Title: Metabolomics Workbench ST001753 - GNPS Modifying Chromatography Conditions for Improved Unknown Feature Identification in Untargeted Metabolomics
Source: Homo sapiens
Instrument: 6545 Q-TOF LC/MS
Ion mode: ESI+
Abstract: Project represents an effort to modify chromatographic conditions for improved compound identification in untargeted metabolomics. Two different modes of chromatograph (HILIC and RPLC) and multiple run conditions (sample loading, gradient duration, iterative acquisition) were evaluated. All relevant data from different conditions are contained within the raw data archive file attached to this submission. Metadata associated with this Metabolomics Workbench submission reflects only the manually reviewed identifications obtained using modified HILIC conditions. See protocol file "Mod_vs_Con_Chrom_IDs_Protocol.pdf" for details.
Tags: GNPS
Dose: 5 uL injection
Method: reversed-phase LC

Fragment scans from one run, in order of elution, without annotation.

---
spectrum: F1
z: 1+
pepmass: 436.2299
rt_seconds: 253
Mz: [86.0951, 175.1167, 200.9684, 264.1970, 340.1750, 356.7927, 367.8098, 394.2102, 418.7238, 419.2215]
intensity: [337, 999, 701, 282, 308, 383, 291, 661, 369, 463]

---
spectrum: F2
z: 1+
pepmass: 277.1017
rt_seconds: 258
Mz: [42.0417, 121.0688, 148.0277, 185.9371, 189.0390, 190.9380, 209.0851, 210.0931, 217.9569, 259.1136]
intensity: [769, 662, 546, 349, 329, 519, 359, 547, 399, 999]

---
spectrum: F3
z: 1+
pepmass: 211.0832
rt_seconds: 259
Mz: [57.0695, 69.9918, 109.0645, 110.0691, 126.0316, 138.0621, 151.8631, 161.9972, 192.8834, 211.0859]
intensity: [435, 339, 654, 468, 492, 580, 562, 274, 332, 999]

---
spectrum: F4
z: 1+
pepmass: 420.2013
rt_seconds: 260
Mz: [86.0922, 173.1283, 263.9973, 281.8210, 298.1037, 300.0865, 307.0653, 322.0961, 369.0420, 374.0656]
intensity: [621, 553, 982, 514, 486, 856, 687, 533, 432, 999]

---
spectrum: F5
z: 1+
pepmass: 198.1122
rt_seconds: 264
Mz: [84.9588, 87.0009, 88.9829, 97.9671, 114.0538, 118.9199, 127.0326, 152.0361, 155.0283, 170.0452]
intensity: [999, 317, 296, 289, 202, 123, 124, 289, 145, 151]

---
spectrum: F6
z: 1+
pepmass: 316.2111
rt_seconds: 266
Mz: [102.0909, 103.0939, 112.9881, 123.1194, 159.0753, 175.0717, 183.8833, 188.0690, 297.0831, 298.1684]
intensity: [999, 594, 271, 131, 224, 468, 320, 117, 608, 230]

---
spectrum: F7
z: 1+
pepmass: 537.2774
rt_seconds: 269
Mz: [73.0471, 205.0974, 225.0948, 282.0492, 296.1324, 380.1348, 409.2210, 426.2449, 509.2805, 537.2791]
intensity: [227, 343, 999, 305, 697, 305, 322, 472, 302, 564]

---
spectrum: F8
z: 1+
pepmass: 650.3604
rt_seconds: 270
Mz: [296.1299, 471.9548, 538.2734, 539.3115, 588.1711, 595.9407, 605.3048, 633.3196, 645.3426, 650.3571]
intensity: [201, 249, 437, 216, 415, 374, 318, 369, 607, 999]

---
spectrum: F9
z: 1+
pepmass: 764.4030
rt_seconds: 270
Mz: [224.0296, 408.1750, 527.7039, 540.9954, 626.7181, 655.0329, 665.6814, 695.3160, 711.4368, 764.4073]
intensity: [390, 340, 455, 540, 384, 276, 386, 247, 899, 999]

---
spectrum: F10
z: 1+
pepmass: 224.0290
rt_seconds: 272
Mz: [54.9455, 62.9808, 91.0574, 105.0357, 108.9931, 120.9694, 122.0583, 173.9609, 182.9666, 224.0265]
intensity: [380, 430, 362, 999, 584, 867, 715, 424, 499, 389]

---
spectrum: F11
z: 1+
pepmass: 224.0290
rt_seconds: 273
Mz: [46.9872, 62.9825, 67.9347, 68.9631, 70.9777, 72.9378, 95.9727, 108.9911, 175.9624, 195.0922]
intensity: [198, 217, 95, 79, 202, 113, 999, 304, 130, 164]

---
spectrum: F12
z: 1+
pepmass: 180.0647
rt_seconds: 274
Mz: [43.0552, 77.0396, 81.0709, 91.0524, 105.0340, 120.9541, 121.0770, 135.0446, 135.0810, 162.0547]
intensity: [365, 363, 151, 196, 999, 358, 194, 159, 129, 246]

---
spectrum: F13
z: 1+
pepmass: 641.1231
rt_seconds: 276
Mz: [160.0627, 175.0321, 362.1443, 489.0771, 490.0847, 497.0240, 511.0555, 511.1175, 578.8607, 641.1226]
intensity: [115, 842, 138, 999, 99, 115, 259, 147, 100, 787]

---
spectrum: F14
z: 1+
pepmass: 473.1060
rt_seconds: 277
Mz: [140.0806, 175.0334, 176.0359, 288.8706, 299.0164, 312.1228, 321.0645, 385.1264, 438.1981, 473.1009]
intensity: [172, 999, 156, 108, 148, 185, 187, 226, 109, 331]

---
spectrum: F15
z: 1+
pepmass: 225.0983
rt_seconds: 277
Mz: [55.9345, 97.9689, 110.9894, 111.9832, 137.0936, 152.0110, 152.9592, 153.0538, 210.0734, 225.0991]
intensity: [132, 999, 500, 203, 116, 226, 159, 174, 158, 792]

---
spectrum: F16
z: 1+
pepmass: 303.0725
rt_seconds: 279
Mz: [72.0794, 97.9919, 129.0197, 162.8749, 188.0381, 195.0945, 200.0380, 242.0473, 259.0768, 285.1249]
intensity: [70, 999, 76, 65, 326, 71, 256, 68, 370, 117]

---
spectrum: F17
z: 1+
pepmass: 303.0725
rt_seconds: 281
Mz: [86.0949, 102.0905, 111.8707, 113.1004, 188.0316, 200.0393, 217.9145, 247.1521, 254.8765, 259.0771]
intensity: [320, 289, 284, 999, 442, 414, 374, 739, 278, 301]

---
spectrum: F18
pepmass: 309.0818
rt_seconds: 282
Mz: [115.0544, 120.0768, 173.0277, 215.0203, 229.0502, 246.9612, 268.0755, 272.9286, 290.8807, 291.9212]
intensity: [418, 517, 380, 862, 999, 565, 730, 710, 301, 377]

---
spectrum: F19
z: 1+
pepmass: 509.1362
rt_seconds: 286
Mz: [199.1050, 232.9871, 234.9833, 321.1163, 321.1620, 322.1254, 426.2443, 442.7209, 446.1213, 509.1363]
intensity: [249, 325, 124, 344, 124, 137, 224, 225, 131, 999]

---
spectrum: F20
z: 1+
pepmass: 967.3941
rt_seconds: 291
Mz: [510.3009, 747.5291, 757.3962, 779.3806, 780.2798, 780.3956, 818.1597, 894.1494, 937.2057, 967.3956]
intensity: [139, 70, 153, 999, 119, 267, 98, 99, 99, 502]

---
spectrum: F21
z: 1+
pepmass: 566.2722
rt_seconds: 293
Mz: [86.0972, 110.0699, 136.0701, 234.1219, 364.9106, 422.7196, 478.1199, 508.2590, 559.2711, 566.2645]
intensity: [751, 376, 665, 367, 691, 428, 548, 414, 988, 999]

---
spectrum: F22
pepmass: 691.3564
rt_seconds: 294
Mz: [309.9870, 392.2177, 502.9509, 581.7370, 627.8184, 628.3101, 628.8777, 651.2659, 658.8438, 691.3536]
intensity: [117, 78, 83, 70, 71, 86, 79, 56, 72, 999]

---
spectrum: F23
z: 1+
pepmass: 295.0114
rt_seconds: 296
Mz: [109.0370, 149.0254, 164.8724, 166.8606, 177.9644, 179.0518, 179.0877, 189.9924, 249.0021, 251.0229]
intensity: [348, 311, 340, 282, 595, 622, 309, 454, 999, 936]

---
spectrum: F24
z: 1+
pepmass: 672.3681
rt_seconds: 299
Mz: [343.1593, 488.2413, 540.3036, 541.0338, 567.6887, 573.9046, 600.7933, 656.3283, 664.2391, 672.3707]
intensity: [553, 756, 291, 299, 293, 331, 370, 400, 741, 999]

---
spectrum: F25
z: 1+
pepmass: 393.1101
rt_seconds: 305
Mz: [70.0646, 145.0172, 157.1339, 189.0440, 190.0169, 312.1627, 335.0946, 347.2116, 361.8298, 393.1117]
intensity: [825, 328, 999, 416, 585, 479, 604, 506, 351, 661]

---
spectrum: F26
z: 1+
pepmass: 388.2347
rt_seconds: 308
Mz: [43.0555, 115.0553, 120.0782, 159.0818, 160.0824, 160.1079, 203.1082, 204.1116, 223.1397, 370.0785]
intensity: [69, 999, 46, 868, 76, 41, 469, 58, 66, 40]

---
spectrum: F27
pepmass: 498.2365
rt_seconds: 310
Mz: [86.0963, 139.9522, 167.0905, 199.1796, 245.1832, 339.1995, 429.8567, 454.0840, 461.5510, 468.6789]
intensity: [999, 207, 168, 243, 919, 164, 192, 220, 217, 255]

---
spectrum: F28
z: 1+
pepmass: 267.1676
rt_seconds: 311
Mz: [82.0650, 108.9961, 125.0952, 132.9956, 166.8617, 191.0676, 209.0794, 221.1635, 230.9439, 235.0937]
intensity: [396, 374, 348, 828, 365, 999, 332, 550, 334, 414]

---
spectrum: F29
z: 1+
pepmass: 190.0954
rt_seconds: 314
Mz: [72.9370, 146.0171, 147.0600, 162.1024, 163.0542, 170.9335, 172.0038, 173.1270]
intensity: [715, 520, 607, 180, 338, 434, 999, 440]

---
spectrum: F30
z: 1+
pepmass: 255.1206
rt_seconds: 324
Mz: [110.0944, 131.0845, 135.0824, 149.0886, 156.9600, 168.1356, 183.0396, 197.1238, 209.0940, 219.8677]
intensity: [785, 860, 999, 551, 555, 498, 912, 545, 548, 373]

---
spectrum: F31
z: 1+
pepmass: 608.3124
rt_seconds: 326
Mz: [89.0570, 101.0706, 175.0957, 346.1317, 415.2513, 506.7865, 565.2073, 585.2375, 598.8171, 599.2844]
intensity: [187, 174, 204, 159, 999, 174, 220, 160, 296, 193]

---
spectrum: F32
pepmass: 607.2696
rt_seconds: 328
Mz: [173.0935, 270.1456, 411.1700, 431.1608, 502.1008, 507.0932, 543.1771, 560.7971, 591.3308, 607.2661]
intensity: [617, 857, 362, 382, 342, 999, 932, 344, 705, 845]

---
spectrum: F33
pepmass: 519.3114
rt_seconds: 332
Mz: [115.0865, 147.0663, 281.0506, 294.1754, 341.0125, 425.1251, 429.7259, 439.6987, 503.5887, 519.3120]
intensity: [134, 207, 138, 243, 240, 169, 150, 133, 152, 999]

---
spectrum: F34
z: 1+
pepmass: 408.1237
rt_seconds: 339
Mz: [60.0442, 84.0782, 113.0728, 181.1316, 193.0048, 198.8996, 334.9260, 359.8089, 380.2420, 391.1390]
intensity: [590, 589, 833, 469, 999, 995, 603, 891, 675, 572]

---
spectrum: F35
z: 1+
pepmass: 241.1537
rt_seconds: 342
Mz: [86.0978, 105.0725, 107.0828, 121.0140, 164.0037, 165.9517, 181.0841, 195.0981, 200.9348, 223.8336]
intensity: [340, 474, 459, 356, 960, 601, 477, 999, 482, 581]

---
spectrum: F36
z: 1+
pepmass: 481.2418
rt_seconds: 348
Mz: [136.0732, 225.0957, 342.1014, 355.9342, 368.1227, 395.8753, 449.1994, 463.7350, 472.3138, 473.2690]
intensity: [559, 618, 783, 959, 999, 566, 848, 706, 636, 782]

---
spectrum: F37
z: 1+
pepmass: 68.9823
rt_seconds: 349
Mz: [40.4931, 41.0383, 42.0346, 42.0623, 42.4538, 56.9666]
intensity: [242, 243, 999, 37, 91, 41]

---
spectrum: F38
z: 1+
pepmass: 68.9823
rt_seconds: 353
Mz: [40.9885, 42.0341]
intensity: [360, 999]

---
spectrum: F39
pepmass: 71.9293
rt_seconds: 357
Mz: [42.0343, 44.0130, 44.0498, 53.0387, 55.0552, 55.9343, 55.9563, 56.0497, 57.0571, 71.9287]
intensity: [999, 70, 670, 58, 540, 195, 223, 129, 703, 428]

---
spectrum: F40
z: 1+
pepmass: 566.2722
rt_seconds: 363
Mz: [86.0969, 181.0496, 213.1219, 251.1485, 317.1552, 437.2211, 447.2036, 453.1816, 453.4956, 566.2722]
intensity: [203, 197, 270, 916, 245, 489, 270, 293, 247, 999]

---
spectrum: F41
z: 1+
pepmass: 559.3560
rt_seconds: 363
Mz: [72.0820, 86.0977, 120.0814, 157.1073, 242.1446, 243.1326, 473.1670, 540.7482, 554.4080, 559.3516]
intensity: [71, 92, 120, 88, 66, 76, 76, 83, 142, 999]

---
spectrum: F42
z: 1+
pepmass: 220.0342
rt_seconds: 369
Mz: [57.9365, 84.9597, 107.0335, 108.0802, 133.0632, 134.9716, 143.9158, 144.9132, 148.9219, 205.1640]
intensity: [86, 999, 609, 189, 196, 247, 104, 179, 306, 64]

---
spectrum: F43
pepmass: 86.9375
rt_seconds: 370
Mz: [40.9696, 41.0382, 42.9661, 43.0189, 44.0505, 46.0670, 54.9376, 69.9337, 69.9577, 70.9414]
intensity: [402, 363, 107, 410, 665, 218, 159, 999, 410, 411]

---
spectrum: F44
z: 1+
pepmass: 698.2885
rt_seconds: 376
Mz: [99.9867, 288.1363, 385.1497, 408.0569, 575.2484, 612.8683, 666.7956, 670.2968, 680.2739, 698.2877]
intensity: [57, 66, 57, 67, 70, 63, 59, 53, 176, 999]

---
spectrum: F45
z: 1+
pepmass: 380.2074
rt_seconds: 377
Mz: [70.0644, 90.9757, 155.0834, 197.1280, 223.9062, 275.1324, 276.1346, 281.0311, 292.8845, 380.2069]
intensity: [289, 391, 403, 216, 302, 494, 252, 410, 256, 999]

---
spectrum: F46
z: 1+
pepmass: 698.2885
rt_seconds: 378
Mz: [110.0704, 415.1604, 643.2409, 643.4969, 670.6895, 680.2684, 681.7123, 685.6537, 690.5207, 695.3285]
intensity: [798, 579, 769, 623, 999, 753, 676, 868, 574, 682]

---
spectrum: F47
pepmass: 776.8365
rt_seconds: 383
Mz: [175.1160, 333.1840, 382.1718, 480.2536, 481.2612, 684.3458, 740.3353, 759.3170, 760.3077, 776.8266]
intensity: [820, 837, 380, 999, 375, 370, 359, 558, 486, 450]

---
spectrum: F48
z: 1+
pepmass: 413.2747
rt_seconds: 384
Mz: [126.1249, 173.0112, 279.1302, 300.1865, 324.2275, 325.1584, 335.1742, 340.9596, 350.2703, 413.2743]
intensity: [663, 519, 441, 999, 582, 436, 438, 645, 658, 443]

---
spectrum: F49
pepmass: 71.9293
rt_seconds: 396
Mz: [41.0390, 42.0341, 44.0505, 44.3224, 55.0541, 55.9342, 55.9570, 56.0493, 57.0571, 71.9300]
intensity: [430, 745, 601, 50, 516, 85, 336, 514, 384, 999]

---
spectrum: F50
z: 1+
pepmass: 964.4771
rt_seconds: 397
Mz: [110.0696, 184.0730, 323.1728, 430.2155, 565.6381, 864.4179, 879.4954, 940.3571, 959.6821, 964.4765]
intensity: [26, 15, 27, 14, 16, 19, 17, 26, 26, 999]

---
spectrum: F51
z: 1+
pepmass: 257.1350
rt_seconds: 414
Mz: [43.0534, 113.0415, 136.1173, 141.0679, 144.0572, 168.0869, 229.1171, 229.9903, 240.0919, 257.1333]
intensity: [97, 105, 227, 167, 119, 241, 135, 121, 236, 999]

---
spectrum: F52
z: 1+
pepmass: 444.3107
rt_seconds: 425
Mz: [72.0795, 73.0463, 270.9363, 341.0155, 341.8683, 357.0721, 365.8637, 368.8390, 384.1052, 444.3051]
intensity: [360, 299, 249, 264, 381, 432, 308, 242, 320, 999]

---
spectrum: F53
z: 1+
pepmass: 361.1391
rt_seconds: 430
Mz: [125.8718, 135.0783, 174.0866, 199.1234, 214.9180, 239.8573, 273.1206, 296.9143, 314.9277, 315.0374]
intensity: [270, 348, 667, 261, 779, 482, 999, 386, 495, 657]

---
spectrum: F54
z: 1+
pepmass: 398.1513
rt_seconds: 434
Mz: [43.0177, 104.1028, 151.0739, 168.0642, 253.0790, 254.0814, 277.1433, 279.0926, 304.0854, 398.1515]
intensity: [572, 366, 624, 484, 999, 456, 783, 430, 419, 605]

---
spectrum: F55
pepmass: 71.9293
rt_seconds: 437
Mz: [40.1935, 42.0330, 44.0496, 55.0542, 55.9343, 55.9551, 56.0511, 57.0569, 57.0862, 71.9287]
intensity: [120, 222, 787, 202, 248, 77, 158, 999, 33, 435]

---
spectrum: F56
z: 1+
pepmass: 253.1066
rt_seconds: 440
Mz: [85.0272, 90.9830, 98.9838, 109.1022, 147.1130, 163.0932, 175.0204, 190.9235, 191.9245, 207.9586]
intensity: [534, 507, 999, 335, 475, 605, 535, 902, 343, 725]

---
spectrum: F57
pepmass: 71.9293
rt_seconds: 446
Mz: [42.0332, 44.0503, 55.0543, 55.9340, 55.9555, 56.0499, 56.1841, 57.0571, 70.0639, 71.9296]
intensity: [331, 633, 519, 347, 126, 118, 47, 999, 185, 694]

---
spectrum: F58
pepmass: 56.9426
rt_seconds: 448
Mz: [55.9346, 56.0494, 56.9424, 56.9646]
intensity: [999, 169, 302, 97]

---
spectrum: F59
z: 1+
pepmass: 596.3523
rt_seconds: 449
Mz: [64.9766, 230.8759, 236.0836, 345.1776, 395.7187, 471.2636, 507.9623, 536.9781, 550.7493, 596.3480]
intensity: [166, 117, 167, 95, 172, 149, 141, 175, 142, 999]

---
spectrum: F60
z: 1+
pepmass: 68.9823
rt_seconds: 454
Mz: [41.0385, 42.0341]
intensity: [742, 999]
